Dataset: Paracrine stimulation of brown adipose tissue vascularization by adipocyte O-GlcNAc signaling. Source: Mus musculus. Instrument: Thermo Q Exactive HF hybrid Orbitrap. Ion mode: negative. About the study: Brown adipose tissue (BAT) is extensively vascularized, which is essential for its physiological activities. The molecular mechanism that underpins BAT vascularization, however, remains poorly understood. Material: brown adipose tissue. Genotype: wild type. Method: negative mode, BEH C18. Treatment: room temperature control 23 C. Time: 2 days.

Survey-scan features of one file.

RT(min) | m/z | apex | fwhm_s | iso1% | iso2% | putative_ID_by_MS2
0.61 | 199.0013 | 4.1e5 | 3 | - | - |
0.61 | 333.0591 | 3.8e5 | 3 | - | - |
0.61 | 387.0098 | 3.3e5 | 3 | - | - |
0.62 | 191.0198 | 4.0e7 | 4 | 5 | 1 | Citric acid, C6H8O7 [M-H]-
0.62 | 146.0460 | 2.5e7 | 4 | 5 | 1 | C5H9NO4 [M-H]-
0.62 | 78.9590 | 1.1e7 | 3 | - | - |
0.62 | 132.0303 | 9.3e6 | 2 | 4 | 1 | C4H7NO4 [M-H]-
0.62 | 188.0565 | 6.3e6 | 2 | 6 | - | N-acetyl-dl-glutamic acid, C7H11NO5 [M-H]-
0.62 | 132.9464 | 5.4e6 | 3 | - | - |
0.62 | 229.0117 | 3.9e6 | 3 | 5 | - |
0.62 | 111.0088 | 3.8e6 | 3 | 6 | - |
0.62 | 273.0378 | 3.4e6 | 3 | 6 | 1 |
0.62 | 128.0354 | 3.0e6 | 3 | 6 | - |
0.62 | 611.1462 | 2.9e6 | 3 | 20 | 13 |
0.62 | 147.0300 | 2.2e6 | 3 | 6 | - |
0.62 | 134.9434 | 1.8e6 | 2 | - | - |
0.62 | 324.0935 | 1.7e6 | 3 | 12 | - |
0.62 | 135.0300 | 1.4e6 | 3 | - | - |
0.62 | 300.0488 | 1.3e6 | 3 | 9 | - |
0.62 | 171.0065 | 8.1e5 | 3 | - | - |
0.62 | 425.0804 | 8.1e5 | 3 | 15 | 11 |
0.62 | 305.0685 | 7.5e5 | 2 | 27 | - |
0.62 | 296.0079 | 7.5e5 | 3 | - | - |
0.62 | 160.0617 | 7.3e5 | 3 | - | - |
0.62 | 244.0226 | 5.5e5 | 3 | - | - |
0.62 | 168.9908 | 4.9e5 | 3 | - | - |
0.62 | 205.0353 | 4.6e5 | 4 | - | - |
0.62 | 280.0354 | 4.0e5 | 3 | - | - |
0.62 | 87.0088 | 3.6e5 | 6 | - | - |
0.62 | 237.9885 | 3.4e5 | 3 | - | - |
0.62 | 203.0674 | 3.2e5 | 3 | - | - |
0.63 | 96.9696 | 6.0e7 | 3 | 0 | 1 | H2O4P-
0.63 | 165.0405 | 1.8e7 | 3 | 6 | 1 |
0.63 | 195.0510 | 5.4e6 | 3 | 6 | - |
0.63 | 89.0244 | 5.2e6 | 2 | 12 | - |
0.63 | 129.0194 | 2.0e6 | 4 | 6 | - |
0.63 | 606.0741 | 1.7e6 | 3 | 21 | 4 |
0.63 | 168.0432 | 1.2e6 | 3 | - | - |
0.63 | 85.0295 | 7.2e5 | 3 | - | - |
0.63 | 110.9853 | 6.7e5 | 3 | - | - |
0.63 | 185.0126 | 6.2e5 | 2 | - | - |
0.63 | 161.0456 | 5.7e5 | 6 | 7 | - |
0.63 | 105.0193 | 5.1e5 | 3 | - | - |
0.63 | 197.8079 | 5.0e5 | 3 | - | - |
0.63 | 445.0527 | 4.6e5 | 3 | - | - |
0.63 | 195.8108 | 4.2e5 | 3 | - | - |
0.63 | 211.0012 | 4.0e5 | 3 | - | - |
0.63 | 117.0194 | 3.9e5 | 3 | - | - |
0.63 | 176.0565 | 3.5e5 | 3 | - | - |
0.64 | 145.0620 | 7.9e6 | 2 | 8 | 1 | Glutamine, C5H10N2O3 [M-H]-
0.64 | 245.0430 | 6.8e6 | 3 | 7 | 2 | C6H14O8P-
0.64 | 214.0486 | 6.4e6 | 3 | 5 | - |
0.64 | 104.0354 | 3.5e6 | 2 | 3 | - |
0.64 | 221.9842 | 3.3e6 | 2 | - | - |
0.64 | 384.0370 | 2.6e6 | 3 | 7 | 4 |
0.64 | 152.9959 | 2.0e6 | 2 | - | - |
0.64 | 202.0721 | 1.8e6 | 3 | - | - |
0.64 | 124.9914 | 1.1e6 | 2 | - | - |
0.64 | 472.0133 | 6.1e5 | 2 | - | - |
0.64 | 308.0985 | 5.8e5 | 3 | - | - |
0.64 | 322.0444 | 5.7e5 | 3 | - | - |
0.64 | 216.0360 | 5.3e5 | 3 | - | - |
0.64 | 213.0169 | 5.2e5 | 3 | - | - |
0.64 | 346.9990 | 4.6e5 | 3 | - | - |
0.64 | 122.9759 | 4.5e5 | 3 | - | - |
0.64 | 75.0087 | 3.8e5 | 12 | - | - |
0.64 | 307.0732 | 3.6e5 | 2 | - | - |
0.65 | 124.0074 | 1.4e8 | 3 | 2 | 4 | C2H7NO3S [M-H]-
0.65 | 89.0244 | 1.8e7 | 3 | 4 | 1 |
0.65 | 225.0615 | 7.7e6 | 3 | 7 | 1 |
0.65 | 249.0219 | 6.1e6 | 2 | 4 | 8 |
0.65 | 242.0798 | 3.7e6 | 3 | 6 | - |
0.65 | 381.1101 | 3.4e6 | 2 | 7 | - |
0.65 | 217.0297 | 2.9e6 | 3 | - | - |
0.65 | 292.0720 | 2.5e6 | 2 | 7 | 30 |
0.65 | 131.0463 | 2.2e6 | 3 | 4 | - |
0.65 | 126.9050 | 2.1e6 | 2 | - | - |
0.65 | 286.0599 | 2.0e6 | 3 | 8 | - |
0.65 | 125.0068 | 1.1e6 | 3 | - | - |
0.65 | 354.0723 | 1.0e6 | 3 | - | - |
0.65 | 190.0722 | 9.0e5 | 3 | - | - |
0.65 | 127.0513 | 8.7e5 | 3 | - | - |
0.65 | 152.0024 | 7.1e5 | 2 | - | - |
0.65 | 125.0044 | 4.6e5 | 3 | - | - |
0.65 | 297.0759 | 3.7e5 | 2 | - | - |
0.65 | 113.0357 | 3.2e5 | 3 | - | - |
0.65 | 339.0632 | 3.0e5 | 2 | - | - |
0.65 | 499.0506 | 3.0e5 | 2 | - | - |
0.65 | 339.0738 | 3.0e5 | 2 | - | - |
0.66 | 187.0419 | 1.1e7 | 2 | - | - |
0.66 | 302.1009 | 5.1e6 | 3 | 8 | 1 | C9H21NO8P-
0.66 | 179.0562 | 4.2e6 | 3 | 6 | 1 |
0.66 | 146.0823 | 2.4e6 | 3 | 5 | - |
0.66 | 285.1123 | 1.6e6 | 2 | - | - |
0.66 | 88.0404 | 1.3e6 | 4 | - | - |
0.66 | 196.0745 | 8.3e5 | 2 | - | - |
0.66 | 410.1270 | 8.2e5 | 2 | - | - |
0.66 | 74.0247 | 6.9e5 | 3 | - | - |
0.66 | 263.0576 | 6.3e5 | 2 | - | - |
0.66 | 256.0494 | 5.6e5 | 2 | - | - |
0.66 | 258.0745 | 5.2e5 | 2 | - | - |
0.66 | 252.0544 | 2.9e5 | 2 | - | - |
0.66 | 277.0734 | 6.8e6 | 2 | - | - |
0.66 | 206.1033 | 3.0e6 | 2 | 7 | - |
0.66 | 271.0037 | 2.9e6 | 3 | - | - |
0.66 | 276.0769 | 1.6e6 | 2 | - | - |
0.66 | 243.9659 | 9.6e5 | 3 | - | - |
0.66 | 244.0631 | 6.4e5 | 2 | - | - |
0.66 | 183.9631 | 6.0e5 | 2 | - | - |
0.66 | 286.9775 | 5.8e5 | 2 | - | - |
0.66 | 154.9283 | 5.0e5 | 2 | - | - |
0.66 | 108.0125 | 4.9e5 | 4 | - | - |
0.66 | 92.9280 | 4.4e5 | 2 | - | - |
0.66 | 94.9251 | 3.4e5 | 2 | - | - |
0.67 | 189.0576 | 1.1e7 | 2 | - | - |
0.67 | 154.0623 | 5.3e6 | 3 | 5 | - | histidine, C6H9N3O2 [M-H]-
0.67 | 118.0510 | 5.2e6 | 3 | 4 | - |
0.67 | 269.0875 | 2.2e6 | 2 | - | - |
0.67 | 367.1051 | 1.8e6 | 2 | - | - |
0.67 | 139.9846 | 1.7e6 | 3 | - | - |
0.67 | 323.0284 | 1.2e6 | 2 | - | - |
0.67 | 298.1140 | 8.5e5 | 2 | - | - |
0.67 | 213.0492 | 7.7e5 | 4 | - | - |
0.67 | 115.0209 | 6.2e5 | 2 | - | - |
0.67 | 71.0138 | 5.0e5 | 4 | - | - |
0.67 | 113.0244 | 4.4e5 | 4 | - | - |
0.67 | 256.0590 | 4.3e5 | 2 | - | - |
0.67 | 228.0642 | 4.2e5 | 5 | - | - |
0.67 | 157.0367 | 3.9e5 | 2 | - | - |
0.67 | 236.0208 | 3.4e5 | 2 | - | - |
0.68 | 88.0404 | 6.8e6 | 2 | 3 | - |
0.68 | 191.0732 | 5.1e6 | 2 | - | - |
0.68 | 130.0622 | 3.5e6 | 3 | - | - |
0.68 | 191.9948 | 2.7e6 | 5 | 3 | 4 | C2H7NO3S [M-H+HCOONa]-
0.68 | 279.0890 | 2.2e6 | 2 | - | - |
0.68 | 190.0769 | 1.2e6 | 2 | - | - |
0.68 | 186.0384 | 7.9e5 | 4 | - | - |
0.68 | 101.0244 | 5.6e5 | 5 | - | - |
0.69 | 167.0211 | 1.4e7 | 2 | 5 | - | Uric acid, C5H4N4O3 [M-H]-
0.69 | 347.0398 | 1.2e7 | 2 | 9 | - | Inosine-5'-monophosphate, C10H13N4O8P [M-H]-
0.69 | 116.0717 | 5.5e6 | 2 | 5 | - |
0.69 | 198.0495 | 4.2e6 | 3 | 4 | 2 |
0.69 | 369.0216 | 2.7e6 | 2 | 10 | - |
0.69 | 103.0401 | 1.6e6 | 2 | - | - |
0.69 | 362.0505 | 1.3e6 | 2 | - | - |
0.69 | 125.0179 | 1.2e6 | 2 | - | - |
0.69 | 147.0300 | 1.1e6 | 2 | - | - |
0.69 | 130.0510 | 1.1e6 | 2 | - | - |
0.69 | 114.0560 | 1.1e6 | 3 | - | - |
0.69 | 346.0557 | 1.1e6 | 2 | 9 | - |
0.69 | 384.9955 | 1.0e6 | 3 | - | - |
0.69 | 119.0350 | 7.7e5 | 4 | - | - |
0.69 | 437.0087 | 7.1e5 | 3 | - | - |
0.69 | 164.9571 | 6.8e5 | 6 | - | - |
0.69 | 235.0083 | 6.1e5 | 2 | - | - |
0.69 | 199.0376 | 5.4e5 | 2 | - | - |
0.69 | 157.0119 | 5.1e5 | 4 | - | - |
0.69 | 171.0275 | 5.0e5 | 3 | - | - |
0.69 | 214.0235 | 4.8e5 | 2 | - | - |
0.69 | 259.0603 | 4.3e5 | 3 | - | - |
0.69 | 266.0878 | 3.7e5 | 2 | - | - |
0.69 | 156.0279 | 3.6e5 | 4 | - | - |
0.69 | 98.0070 | 3.5e5 | 2 | - | - |
0.69 | 266.0367 | 3.4e5 | 2 | - | - |
0.69 | 283.0680 | 3.2e5 | 2 | - | - |
0.70 | 128.9596 | 5.4e6 | 2 | - | - |
0.70 | 243.0620 | 3.7e6 | 2 | - | - |
0.70 | 184.0591 | 2.6e6 | 3 | 6 | - |
0.70 | 145.0983 | 1.5e6 | 7 | - | - |
0.70 | 102.9568 | 1.3e6 | 5 | - | - |
0.70 | 111.0201 | 1.2e6 | 3 | - | - |
0.70 | 182.0435 | 6.0e5 | 2 | - | - |
0.70 | 289.0674 | 4.7e5 | 2 | - | - |
0.70 | 452.9826 | 4.7e5 | 2 | - | - |
0.70 | 222.0495 | 4.5e5 | 6 | - | - |
0.70 | 104.9539 | 4.5e5 | 5 | - | - |
0.70 | 172.0228 | 4.4e5 | 5 | - | - |
0.71 | 151.0262 | 5.9e6 | 5 | 5 | - |
0.71 | 135.0313 | 5.6e6 | 4 | 5 | 1 | C5H3N4O-
0.71 | 267.0732 | 1.8e6 | 4 | 9 | - |
0.71 | 180.0667 | 1.6e6 | 6 | 10 | - |
0.71 | 213.0856 | 1.0e6 | 7 | 7 | - |
0.71 | 203.0187 | 5.7e5 | 5 | - | - |
0.71 | 248.0538 | 4.8e5 | 5 | 12 | - |
0.71 | 252.0463 | 4.0e5 | 4 | - | - |
0.71 | 207.9687 | 3.1e5 | 6 | - | - |
0.71 | 335.0607 | 3.0e5 | 3 | - | - |
0.72 | 112.9857 | 4.8e7 | 2 | 3 | 1 | C2F3O2-
0.72 | 128.9596 | 8.9e6 | 3 | - | - |
0.72 | 116.0717 | 3.9e6 | 5 | 7 | - |
0.72 | 219.0134 | 3.6e5 | 5 | - | - |
0.73 | 112.9857 | 5.7e7 | 5 | 2 | 1 | C2F3O2-
0.74 | 248.9602 | 1.3e7 | 5 | 4 | 1 |
0.74 | 180.9731 | 7.2e6 | 5 | 3 | 1 | C3HF3NaO4-
0.74 | 332.9218 | 2.9e6 | 5 | 5 | 7 |
0.74 | 316.9478 | 2.7e6 | 5 | 4 | 2 |
0.74 | 196.9470 | 1.8e6 | 5 | 3 | 7 |
0.74 | 400.9091 | 1.2e6 | 5 | 6 | 6 |
0.74 | 416.8830 | 1.1e6 | 5 | 7 | 15 |
0.74 | 484.8700 | 8.4e5 | 5 | 8 | 16 |
0.74 | 468.8962 | 7.0e5 | 5 | 6 | 6 |
0.74 | 384.9351 | 5.8e5 | 5 | 8 | - |
0.74 | 86.9863 | 4.8e5 | 5 | - | - |
0.74 | 552.8567 | 4.8e5 | 5 | 8 | 13 |
0.74 | 568.8320 | 4.8e5 | 4 | 9 | 18 |
0.74 | 84.9907 | 4.4e5 | 6 | - | - |
0.74 | 536.8829 | 3.5e5 | 4 | - | - |
0.75 | 264.9341 | 6.8e6 | 3 | 4 | 6 |
0.75 | 348.8957 | 1.9e6 | 5 | 5 | 14 |
0.75 | 280.9081 | 1.7e6 | 5 | 4 | 13 |
0.75 | 173.1044 | 1.6e6 | 5 | - | - | C6H14N4O2 [M-H]-
0.75 | 330.0781 | 1.6e6 | 9 | 9 | - |
0.75 | 154.9739 | 9.0e5 | 4 | - | - |
0.75 | 152.9782 | 8.2e5 | 4 | - | - |
0.75 | 216.0311 | 7.5e5 | 5 | 6 | 4 |
0.75 | 130.9577 | 6.6e5 | 5 | - | - |
0.75 | 500.8438 | 6.4e5 | 4 | 8 | 21 |
0.75 | 364.8696 | 6.0e5 | 5 | 6 | 25 |
0.75 | 432.8568 | 5.8e5 | 5 | 7 | 22 |
0.75 | 168.9521 | 3.2e5 | 5 | - | - |
0.77 | 112.9857 | 5.4e7 | 3 | - | - |
0.77 | 241.0917 | 6.2e5 | 9 | 7 | - |
0.78 | 128.9596 | 8.6e6 | 5 | - | - |
0.79 | 112.9857 | 3.0e7 | 2 | - | - |
0.79 | 194.1033 | 4.2e5 | 10 | - | - |
0.81 | 112.9857 | 1.8e7 | 3 | - | - |
0.82 | 173.1044 | 2.0e6 | 7 | 6 | - | C6H14N4O2 [M-H]-
0.84 | 89.0244 | 7.5e5 | 3 | - | - |
0.84 | 131.0826 | 4.5e5 | 18 | - | - |
0.87 | 89.0244 | 8.5e5 | 5 | - | - |
0.87 | 124.0074 | 5.9e5 | 11 | - | - | C2H7NO3S [M-H]-
0.87 | 174.9561 | 3.0e5 | 10 | - | - |
0.90 | 111.0201 | 4.6e5 | 8 | 4 | - |
0.90 | 75.0087 | 3.0e5 | 11 | 2 | - |
0.91 | 135.0314 | 1.8e6 | 3 | - | - | C5H3N4O-
0.92 | 357.0550 | 3.4e5 | 8 | 10 | 2 |
0.92 | 174.9561 | 3.2e5 | 5 | - | - |
0.93 | 89.0244 | 7.3e5 | 3 | - | - |
0.96 | 148.0440 | 1.1e6 | 9 | 5 | 4 |
0.97 | 151.0262 | 1.4e7 | 5 | - | - |
1.00 | 242.0782 | 5.2e5 | 3 | 9 | - |
1.00 | 174.9561 | 2.9e5 | 4 | - | - |
1.01 | 180.0667 | 4.4e6 | 4 | 9 | 1 | Tyrosine, C9H11NO3 [M-H]-
1.01 | 130.0874 | 2.1e6 | 3 | - | - |
1.02 | 135.0314 | 9.7e6 | 4 | 5 | - |
1.03 | 151.0262 | 2.6e7 | 5 | 5 | - |
1.04 | 152.0232 | 3.8e5 | 6 | 5 | - |
1.04 | 325.0414 | 3.0e5 | 5 | 9 | - |
1.06 | 130.0874 | 3.2e6 | 4 | - | - | C6H12NO2-
1.07 | 133.1063 | 5.3e5 | 2 | - | - |
1.09 | 131.0907 | 5.3e5 | 4 | 6 | - |
1.10 | 243.0620 | 5.7e6 | 5 | 10 | 1 |
1.10 | 279.0387 | 3.3e6 | 4 | 9 | 32 |
1.10 | 289.0675 | 8.2e5 | 5 | 10 | 1 |
1.11 | 306.0578 | 2.1e6 | 6 | 9 | 1 |
1.12 | 130.0874 | 7.9e6 | 9 | 0 | - | C6H12NO2-
1.12 | 133.1062 | 1.5e6 | 7 | - | - |
1.13 | 131.0907 | 5.2e5 | 9 | 2 | - |
1.15 | 218.1033 | 1.6e6 | 20 | 9 | - | pantothenic acid, C9H17NO5 [M-H]-
1.16 | 267.0732 | 7.4e5 | 24 | - | - |
1.25 | 130.0874 | 3.7e6 | 3 | - | - | C6H12NO2-
1.25 | 146.9661 | 3.1e5 | 26 | - | - |
1.34 | 174.9562 | 3.6e5 | 26 | - | - |
1.34 | 75.0087 | 3.0e5 | 4 | - | - |
1.35 | 89.0244 | 5.9e5 | 4 | - | - |
1.37 | 89.0244 | 5.9e5 | 3 | - | - |
1.43 | 75.0087 | 3.2e5 | 7 | - | - |
1.46 | 267.0732 | 7.0e5 | 7 | - | - |
1.47 | 89.0244 | 5.7e5 | 2 | - | - |
1.48 | 75.0087 | 3.4e5 | 2 | - | - |
1.54 | 89.0244 | 5.9e5 | 5 | - | - |
1.59 | 75.0087 | 3.1e5 | 4 | - | - |
1.60 | 89.0244 | 5.7e5 | 4 | - | - |
1.65 | 75.0087 | 3.4e5 | 2 | - | - |
1.67 | 89.0244 | 5.7e5 | 4 | - | - |
1.69 | 267.0732 | 2.6e6 | 9 | 11 | 1 |
1.71 | 75.0087 | 3.3e5 | 4 | - | - |
1.75 | 130.0874 | 3.1e5 | 5 | - | - |
1.76 | 75.0087 | 3.6e5 | 9 | - | - |
1.78 | 89.0244 | 5.5e5 | 4 | - | - |
1.80 | 174.9562 | 3.7e5 | 20 | - | - |
1.82 | 89.0244 | 5.4e5 | 1 | - | - |
1.85 | 89.0244 | 5.5e5 | 4 | - | - |
1.93 | 89.0244 | 5.4e5 | 4 | - | - |
1.93 | 75.0087 | 3.1e5 | 6 | - | - |
1.95 | 89.0244 | 5.4e5 | 2 | - | - |
1.97 | 89.0244 | 5.4e5 | 3 | - | - |
2.02 | 89.0244 | 5.5e5 | 10 | - | - |
2.03 | 75.0087 | 3.7e5 | 4 | - | - |
2.08 | 75.0087 | 3.3e5 | 2 | - | - |
2.18 | 89.0244 | 5.3e5 | 2 | - | - |
2.25 | 89.0244 | 5.6e5 | 8 | - | - |
2.27 | 173.1021 | 2.9e5 | 3 | - | - |
2.33 | 165.0751 | 4.5e5 | 3 | - | - |
2.34 | 89.0244 | 6.1e5 | 2 | - | - |
2.37 | 89.0244 | 6.1e5 | 6 | - | - |
2.41 | 164.0718 | 8.1e6 | 9 | 0 | - | C9H11NO2 [M-H]-
2.41 | 173.1019 | 3.6e6 | 9 | 0 | - |
2.41 | 165.0751 | 8.1e5 | 7 | 4 | - |
2.41 | 147.0453 | 3.0e5 | 4 | 9 | - |
2.41 | 172.0986 | 2.9e5 | 9 | - | - |
2.48 | 283.0682 | 3.6e5 | 5 | 10 | - |
2.55 | 89.0244 | 5.9e5 | 7 | - | - |
2.68 | 89.0244 | 5.6e5 | 3 | - | - |
2.68 | 174.9561 | 4.7e5 | 67 | - | - |
2.72 | 495.1010 | 3.5e5 | 3 | 35 | - |
2.75 | 172.9914 | 4.5e5 | 7 | 6 | 4 |
2.77 | 89.0244 | 5.6e5 | 7 | - | - |
2.82 | 89.0244 | 5.5e5 | 4 | - | - |
2.85 | 326.1245 | 3.8e5 | 6 | 15 | 1 |
2.90 | 89.0244 | 6.0e5 | 3 | - | - |
2.94 | 89.0244 | 6.2e5 | 9 | - | - |
2.96 | 208.1139 | 9.3e6 | 5 | 12 | 1 |
2.97 | 207.1077 | 6.0e5 | 5 | 8 | 11 |
3.00 | 203.0827 | 3.6e6 | 5 | 12 | 1 | Tryptophan, C11H12N2O2 [M-H]-
3.00 | 146.9661 | 6.7e5 | 15 | - | - |
3.00 | 174.9562 | 3.4e5 | 5 | - | - |
3.07 | 89.0244 | 5.6e5 | 4 | - | - |
3.07 | 174.9561 | 4.8e5 | 5 | - | - |
3.23 | 174.9561 | 5.0e5 | 20 | - | - |
3.33 | 146.9661 | 4.8e5 | 8 | - | - |
3.36 | 89.0244 | 5.6e5 | 7 | - | - |
3.41 | 146.9661 | 4.8e5 | 5 | - | - |
3.41 | 89.0244 | 5.7e5 | 1 | - | - |
3.43 | 89.0244 | 5.6e5 | 2 | - | - |
3.45 | 89.0244 | 5.6e5 | 3 | - | - |
3.46 | 146.9661 | 4.8e5 | 3 | - | - |
3.48 | 146.9661 | 5.0e5 | 3 | - | - |
3.48 | 174.9562 | 4.8e5 | 11 | - | - |
3.49 | 89.0244 | 5.8e5 | 6 | - | - |
3.50 | 89.0244 | 5.5e5 | 1 | - | - |
3.56 | 356.0814 | 4.6e5 | 5 | 23 | - |
3.60 | 784.1538 | 2.4e6 | 5 | 28 | 6 |
3.60 | 713.1728 | 1.3e6 | 3 | 22 | 6 |
3.63 | 89.0244 | 6.1e5 | 8 | - | - |
3.70 | 89.0244 | 5.8e5 | 9 | - | - |
3.73 | 174.9562 | 4.8e5 | 10 | - | - |
3.82 | 146.9661 | 6.1e5 | 6 | - | - |
3.82 | 174.9561 | 5.1e5 | 23 | - | - |
3.95 | 89.0244 | 5.8e5 | 9 | - | - |
3.99 | 89.0244 | 5.8e5 | 4 | - | - |
4.11 | 146.9660 | 6.5e5 | 3 | - | - |
4.11 | 172.0980 | 5.1e5 | 3 | 0 | - |
4.16 | 212.9791 | 3.3e5 | 2 | - | - |
4.19 | 168.9895 | 1.6e6 | 3 | 3 | - |
4.19 | 212.9792 | 6.8e5 | 3 | 4 | - |
4.19 | 146.9661 | 6.4e5 | 5 | - | - |
4.19 | 174.9561 | 4.8e5 | 7 | - | - |
4.25 | 146.9661 | 6.5e5 | 4 | - | - |
4.28 | 146.9660 | 6.7e5 | 2 | - | - |
4.30 | 89.0244 | 5.8e5 | 9 | - | - |
4.37 | 146.9661 | 6.8e5 | 5 | - | - |
4.46 | 89.0244 | 6.0e5 | 3 | - | - | C3H5O3-
4.47 | 438.1266 | 4.0e5 | 3 | 16 | 2 |
4.47 | 421.1365 | 3.5e5 | 3 | 19 | 3 | C18H21N4O8-
4.48 | 174.9561 | 4.8e5 | 81 | - | - |
4.50 | 89.0244 | 6.1e5 | 8 | - | - | C3H5O3-
4.56 | 146.9661 | 6.7e5 | 9 | - | - |
4.60 | 146.9660 | 7.0e5 | 3 | - | - |
4.64 | 194.0458 | 3.7e5 | 2 | 12 | - | C9H8NO4-
4.69 | 146.9661 | 7.1e5 | 4 | - | - |
4.70 | 89.0244 | 5.7e5 | 8 | - | - |
4.75 | 146.9660 | 7.2e5 | 5 | - | - |
4.75 | 89.0244 | 5.9e5 | 6 | - | - |
4.82 | 146.9661 | 7.1e5 | 4 | - | - |
4.90 | 89.0244 | 6.1e5 | 7 | - | - |
4.90 | 138.0197 | 3.1e5 | 3 | 5 | - |
4.95 | 146.9660 | 7.3e5 | 9 | - | - |
4.99 | 89.0244 | 6.0e5 | 2 | - | - |
5.00 | 146.9661 | 7.4e5 | 4 | - | - |
5.06 | 146.9660 | 7.5e5 | 4 | - | - |
5.10 | 112.9857 | 2.8e5 | 17 | - | - | C2F3O2-
5.15 | 146.9660 | 7.7e5 | 12 | - | - |
5.30 | 89.0244 | 6.0e5 | 6 | - | - |
5.40 | 146.9661 | 7.2e5 | 3 | - | - |
5.43 | 146.9661 | 7.7e5 | 3 | - | - |
5.43 | 89.0244 | 6.1e5 | 6 | - | - |
5.45 | 146.9660 | 8.2e5 | 8 | - | - |
5.52 | 89.0244 | 6.0e5 | 4 | - | - |
5.56 | 89.0244 | 6.0e5 | 9 | - | - |
5.67 | 174.9561 | 4.1e5 | 6 | - | - |
5.77 | 174.9561 | 4.0e5 | 3 | - | - |
5.79 | 112.9857 | 3.6e5 | 3 | - | - | C2F3O2-
5.82 | 174.9561 | 4.1e5 | 9 | - | - |
5.84 | 89.0244 | 6.2e5 | 11 | - | - | C3H5O3-
5.92 | 112.9857 | 3.9e5 | 9 | - | - |
5.95 | 89.0244 | 5.9e5 | 2 | - | - |
5.97 | 89.0244 | 6.1e5 | 7 | - | - |
5.99 | 146.9661 | 8.0e5 | 3 | - | - |
6.02 | 174.9561 | 4.1e5 | 43 | - | - |
6.02 | 112.9857 | 4.1e5 | 7 | - | - |
6.03 | 89.0244 | 6.0e5 | 3 | - | - |
6.12 | 146.9661 | 8.2e5 | 5 | - | - |
6.20 | 112.9857 | 4.0e5 | 3 | - | - | C2F3O2-
6.27 | 89.0244 | 6.3e5 | 3 | - | - |
6.27 | 112.9857 | 4.5e5 | 7 | - | - |
6.30 | 221.0818 | 1.2e6 | 3 | 13 | 1 | C12H13O4-
6.31 | 89.0244 | 6.3e5 | 4 | - | - |
6.37 | 89.0244 | 6.1e5 | 7 | - | - |
6.47 | 112.9857 | 4.8e5 | 11 | - | - | C2F3O2-
